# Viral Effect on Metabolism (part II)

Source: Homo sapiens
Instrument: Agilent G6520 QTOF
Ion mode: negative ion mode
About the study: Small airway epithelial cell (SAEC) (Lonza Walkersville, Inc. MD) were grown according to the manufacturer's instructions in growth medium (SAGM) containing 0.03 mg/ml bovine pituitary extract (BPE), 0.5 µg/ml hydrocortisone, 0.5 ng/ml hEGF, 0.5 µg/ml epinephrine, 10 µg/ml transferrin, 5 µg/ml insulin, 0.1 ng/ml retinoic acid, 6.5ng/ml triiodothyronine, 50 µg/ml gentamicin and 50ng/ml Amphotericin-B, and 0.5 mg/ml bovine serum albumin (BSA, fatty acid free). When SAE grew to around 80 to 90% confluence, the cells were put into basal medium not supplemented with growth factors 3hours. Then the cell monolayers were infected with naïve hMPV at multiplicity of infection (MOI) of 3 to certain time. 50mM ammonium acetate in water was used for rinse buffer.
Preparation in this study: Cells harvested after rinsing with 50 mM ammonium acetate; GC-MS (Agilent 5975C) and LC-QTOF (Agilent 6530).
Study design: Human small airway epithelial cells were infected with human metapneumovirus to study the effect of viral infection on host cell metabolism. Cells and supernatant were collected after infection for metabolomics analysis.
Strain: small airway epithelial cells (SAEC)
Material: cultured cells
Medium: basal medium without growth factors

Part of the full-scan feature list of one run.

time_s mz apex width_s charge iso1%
109 798.494 1.2e3 11 - -
109 145.033 1.2e3 21 - -
109 390.325 1.2e3 8 - -
109 619.351 1.2e3 6 - -
109 645.446 1.1e3 9 - -
109 521.299 1.1e3 15 - -
109 544.302 1.0e3 14 - -
109 454.244 1.0e3 7 - -
109 532.291 1.0e3 12 - -
109 496.273 1.0e3 9 - -
110 205.054 2.6e3 37 - -
110 417.268 2.5e3 19 - -
110 592.332 2.2e3 16 1 59
110 752.539 2.0e3 17 - -
110 472.258 1.9e3 5 - -
110 488.271 1.8e3 8 - -
110 460.290 1.7e3 6 - -
110 556.323 1.6e3 16 - -
110 554.332 1.6e3 5 - -
110 775.444 1.4e3 5 - -
110 505.284 1.4e3 13 - -
110 603.349 1.3e3 8 - -
110 519.287 1.3e3 12 - -
110 618.345 1.2e3 5 - -
110 369.104 1.2e3 14 - -
110 392.234 1.1e3 5 - -
110 485.283 1.1e3 18 - -
110 730.530 1.0e3 8 - -
110 691.365 1.0e3 4 - -
111 255.027 2.9e3 34 - -
111 744.953 2.6e3 6 - -
111 844.945 2.5e3 9 - -
111 694.955 2.3e3 7 - -
111 894.941 2.3e3 9 - -
111 257.046 2.2e3 15 - -
111 644.958 2.1e3 7 - -
111 315.282 2.1e3 7 - -
111 848.597 2.0e3 19 1 47
111 486.255 1.8e3 10 - -
111 430.250 1.8e3 12 - -
111 347.213 1.7e3 14 - -
111 289.074 1.5e3 51 - -
111 406.247 1.4e3 19 - -
111 516.282 1.4e3 17 - -
111 830.591 1.3e3 11 - -
111 580.352 1.3e3 6 - -
111 458.264 1.2e3 9 - -
111 530.967 1.2e3 11 - -
111 383.121 1.2e3 32 - -
111 574.312 1.2e3 17 - -
111 528.283 1.1e3 12 - -
111 277.053 1.1e3 14 - -
111 318.261 1.0e3 6 - -
111 145.038 1.0e3 9 - -
112 489.295 2.8e3 6 - -
112 570.467 2.6e3 19 - -
112 334.144 2.4e3 15 - -
112 262.075 2.1e3 13 - -
112 388.134 2.0e3 13 - -
112 345.090 1.9e3 15 - -
112 661.374 1.7e3 13 - -
112 513.292 1.7e3 16 - -
112 822.574 1.7e3 19 - -
112 134.973 1.4e3 73 - -
112 497.279 1.3e3 21 - -
112 195.044 1.3e3 12 - -
112 306.153 1.3e3 8 - -
112 364.236 1.2e3 19 - -
112 287.222 1.2e3 14 - -
112 178.047 1.1e3 8 - -
112 600.374 1.1e3 17 - -
112 469.261 1.1e3 18 - -
113 435.276 2.6e3 11 - -
113 304.170 2.6e3 20 - -
113 635.361 2.6e3 17 - -
113 408.279 2.2e3 15 - -
113 365.233 1.9e3 12 - -
113 571.469 1.7e3 17 - -
113 601.513 1.7e3 19 - -
113 471.272 1.5e3 18 - -
113 350.113 1.3e3 13 - -
113 194.987 1.1e3 30 - -
113 325.192 1.1e3 15 - -
113 313.080 1.0e3 10 - -
114 487.283 3.1e3 18 - -
114 470.255 2.4e3 15 - -
114 192.070 2.2e3 28 - -
114 529.289 2.0e3 14 - -
114 494.297 1.9e3 18 - -
114 515.294 1.8e3 18 - -
114 548.295 1.3e3 17 - -
114 617.356 1.3e3 13 - -
114 456.260 1.2e3 23 - -
114 775.433 1.2e3 10 - -
114 597.508 1.1e3 6 - -
114 464.291 1.0e3 8 - -
115 591.337 2.9e3 20 - -
115 544.447 2.5e3 20 1 35
115 599.376 2.2e3 18 - -
115 503.284 2.1e3 19 1 42
